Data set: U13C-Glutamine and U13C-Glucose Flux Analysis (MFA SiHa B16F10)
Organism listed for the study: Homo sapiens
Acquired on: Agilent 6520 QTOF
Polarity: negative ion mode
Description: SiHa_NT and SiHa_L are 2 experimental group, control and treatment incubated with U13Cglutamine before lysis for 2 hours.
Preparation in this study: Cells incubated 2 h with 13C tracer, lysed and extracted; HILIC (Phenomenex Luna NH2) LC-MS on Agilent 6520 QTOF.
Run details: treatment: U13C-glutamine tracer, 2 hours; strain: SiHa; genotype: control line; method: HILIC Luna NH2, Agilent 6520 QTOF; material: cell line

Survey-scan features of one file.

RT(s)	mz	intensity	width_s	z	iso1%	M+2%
1219	309.079	1.1e3	16	-	-	-
1219	261.128	1.0e3	10	-	-	-
1220	410.564	1.7e3	20	-	-	-
1220	475.305	1.5e3	25	-	-	-
1220	557.890	1.4e3	16	-	-	-
1220	535.084	1.3e3	26	-	-	-
1220	423.995	1.2e3	25	-	-	-
1221	350.915	1.4e3	15	-	-	-
1221	734.772	1.3e3	62	-	-	-
1221	174.895	1.1e3	14	-	-	-
1222	358.881	1.3e3	26	-	-	-
1222	871.801	1.1e3	14	-	-	-
1223	541.935	3.3e3	24	-	-	-
1223	434.972	1.6e3	50	-	-	-
1225	275.882	2.3e3	29	-	-	-
1226	503.960	3.1e3	14	-	-	-
1226	176.931	2.0e3	6	-	-	-
1226	134.973	1.3e3	15	-	-	-
1226	401.013	1.3e3	22	-	-	-
1226	437.970	1.0e3	28	-	-	-
1227	308.076	3.2e3	9	-	-	-
1227	254.907	1.9e3	19	-	-	-
1227	254.958	1.8e3	32	-	-	-
1227	233.045	1.5e3	7	-	-	-
1227	439.954	1.5e3	8	-	-	-
1227	640.793	1.3e3	9	-	-	-
1227	561.833	1.2e3	17	-	-	-
1227	384.002	1.0e3	17	-	-	-
1228	311.093	1.9e3	41	-	-	-
1228	340.898	1.3e3	20	-	-	-
1228	559.812	1.2e3	18	-	-	-
1229	195.908	1.4e3	14	-	-	-
1229	276.928	1.3e3	56	-	-	-
1229	350.855	1.3e3	10	-	-	-
1229	313.897	1.1e3	30	-	-	-
1229	452.832	1.0e3	13	-	-	-
1230	348.857	1.6e3	10	-	-	-
1230	198.955	1.5e3	35	-	-	-
1230	461.294	1.1e3	31	-	-	-
1230	516.828	1.1e3	7	-	-	-
